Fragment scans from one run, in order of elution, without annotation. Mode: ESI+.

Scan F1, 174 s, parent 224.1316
58.0661 11
60.0819 10
77.0396 4
79.0554 24
91.0555 22
93.0713 62
95.0506 5
96.9394 3
113.9655 2
114.9501 3
119.0509 10
121.0665 15
136.0777 10
137.9659 3
155.9773 4
165.0571 38
200.9764 4
224.1315 100

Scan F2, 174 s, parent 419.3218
57.0710 56
71.0866 100
85.1025 53
121.0305 6
127.1503 3
149.0257 72
287.8018 3
413.8694 3

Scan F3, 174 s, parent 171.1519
53.8995 3
55.0553 32
71.9301 4
72.0455 100
72.0818 6
79.0554 5
83.0866 28
89.0723 97
89.9412 17
93.0713 5
97.0663 7
111.8729 4
130.9687 22
148.9794 15
171.1517 69

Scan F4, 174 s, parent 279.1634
57.0710 6
121.0301 4
136.0779 6
149.0256 100
173.0542 4
201.0496 12
219.0607 10

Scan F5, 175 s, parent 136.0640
55.9354 2
72.9382 1
78.9078 1
91.0556 38
94.0664 1
104.8521 2
106.1186 1
108.1188 2
118.0672 10
119.0372 6
136.0638 100

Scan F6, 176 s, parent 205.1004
55.9355 5
105.9364 4
115.0562 4
117.0720 3
118.0670 53
128.9526 7
132.0829 11
142.0677 5
143.0752 5
144.0831 17
146.0624 100
149.0258 17
159.0934 9
163.9428 5
170.0627 6
188.0736 100

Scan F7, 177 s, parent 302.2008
62.0611 5
72.0817 8
81.0711 17
84.0819 16
86.0976 12
89.1216 6
102.0929 100
123.1187 11
142.8514 5
150.9112 5
162.9672 6
179.9528 5
224.9438 6
248.1821 5
302.2000 33

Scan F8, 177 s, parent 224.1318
58.0662 17
60.0818 9
77.0397 9
79.0553 24
91.0555 24
93.0712 71
95.0506 7
114.9497 2
119.0511 10
121.0667 16
121.0859 8
136.0776 7
137.9658 3
155.9765 4
156.9853 4
165.0570 29
200.9753 5
224.1313 100

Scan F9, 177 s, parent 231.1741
55.0553 10
69.0709 9
72.0819 100
86.0977 66
132.1038 4
185.1678 3
231.1741 8

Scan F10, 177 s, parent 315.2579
55.0553 14
67.0554 13
69.0710 32
79.0553 12
81.0710 32
83.0502 11
93.0713 38
95.0869 20
97.0662 13
97.1026 15
111.1186 8
121.1032 40
139.1138 50
149.0984 14
167.1100 9
185.1196 14
203.1308 100
259.1942 23

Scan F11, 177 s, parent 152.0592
59.0503 2
107.0507 4
109.9536 3
110.0370 13
124.0779 4
128.0475 3
134.0621 4
135.0322 19
152.0591 100

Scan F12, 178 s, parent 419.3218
57.0710 55
71.0866 100
85.1024 43
86.0976 4
127.1500 6
149.0256 70

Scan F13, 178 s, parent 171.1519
55.0553 24
69.0710 4
72.0454 100
72.0816 4
79.0552 5
83.0866 28
89.0722 78
89.9412 18
107.0871 5
130.9684 23
148.1588 5
148.9790 18
171.1519 79

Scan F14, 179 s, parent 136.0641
55.9354 1
91.0556 45
94.0663 2
96.1100 1
108.0824 2
118.0670 11
119.0369 6
119.0509 3
136.0639 100

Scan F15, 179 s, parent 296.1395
86.0975 11
87.0542 3
143.0294 5
164.0953 100
256.9323 4
296.1387 16

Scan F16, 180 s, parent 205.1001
55.9355 9
72.9381 4
74.9537 4
105.9365 4
115.0558 3
118.0669 44
128.9525 7
130.0671 4
132.0829 9
135.9476 4
144.0829 19
146.0622 100
149.0258 26
159.0942 8
163.9427 7
170.0626 10
181.9539 4
188.0735 99

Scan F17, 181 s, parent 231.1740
55.0553 12
72.0818 100
86.0976 35
132.1037 6
185.1677 3
231.1738 5

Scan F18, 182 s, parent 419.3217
57.0710 51
71.0867 100
85.1023 53
86.0976 4
127.1496 5
149.0256 73
161.1458 4
167.0378 4
283.3098 4
341.2006 4

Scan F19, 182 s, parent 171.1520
55.0552 23
69.0709 4
72.0455 100
81.0710 4
83.0868 33
89.0722 91
89.9412 17
130.9688 21
135.0124 4
147.0837 4
148.9794 16
171.1517 78

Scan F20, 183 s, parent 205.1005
55.9356 9
72.9383 5
105.9366 5
109.0925 4
112.9069 3
118.0670 35
120.0820 6
121.0300 7
128.9529 13
132.0826 6
135.9475 4
144.0832 14
146.0624 90
149.0254 33
159.0939 9
163.9430 11
188.0736 100

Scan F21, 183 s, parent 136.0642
56.0529 1
91.0558 37
118.0670 14
119.0373 6
119.0508 3
136.0641 100

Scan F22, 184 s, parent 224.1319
58.0663 13
60.0819 11
77.0396 10
79.0554 26
91.0555 27
93.0713 71
95.0504 4
96.9391 3
103.0554 4
105.0460 3
114.9497 3
119.0510 9
121.0666 18
136.0779 13
155.9768 6
165.0571 33
200.9754 6
224.1313 100

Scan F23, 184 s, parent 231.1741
55.0554 11
72.0819 100
86.0977 49
132.1039 6
231.1740 6

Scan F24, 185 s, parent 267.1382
56.0507 20
57.0344 6
62.0491 6
74.0611 100
120.0827 53
137.9365 6
166.0889 28
267.1373 11

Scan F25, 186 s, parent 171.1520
55.0554 27
72.0455 100
80.0790 4
83.0866 24
89.0722 90
89.9413 16
130.9682 20
148.9796 11
171.1518 75

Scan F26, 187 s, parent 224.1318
58.0662 15
60.0819 11
77.0396 9
79.0554 26
91.0557 25
93.0713 65
95.0505 6
96.9394 3
103.0558 3
119.0509 9
121.0669 18
124.1563 2
136.0775 4
137.9664 3
155.9777 3
165.0574 33
200.9750 3
224.1315 100

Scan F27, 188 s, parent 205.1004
55.9354 12
57.0712 5
105.9365 7
118.0669 45
120.0828 4
128.9526 6
132.0827 12
142.0671 6
144.0831 19
146.0622 87
149.0255 40
159.0936 7
163.9428 15
170.0624 7
188.0735 100

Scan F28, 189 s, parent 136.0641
80.0057 1
91.0556 34
94.0410 2
118.0668 11
119.0371 4
119.0509 3
133.0691 1
136.0639 100

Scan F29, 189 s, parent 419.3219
57.0711 40
71.0868 100
85.1026 50
86.0981 3
122.9197 3
127.1506 4
149.0257 61
164.8636 3
179.8931 3
304.0542 4

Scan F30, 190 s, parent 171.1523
55.0554 26
71.9303 5
72.0456 100
72.0820 4
83.0868 29
83.0910 4
89.0724 88
89.9413 20
97.0656 4
97.9079 4
99.9434 4
107.0882 6
111.0458 4
125.0982 4
130.9684 21
148.9793 20
171.1518 84

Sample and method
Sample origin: Mus musculus
Instrument: Q Exactive
Study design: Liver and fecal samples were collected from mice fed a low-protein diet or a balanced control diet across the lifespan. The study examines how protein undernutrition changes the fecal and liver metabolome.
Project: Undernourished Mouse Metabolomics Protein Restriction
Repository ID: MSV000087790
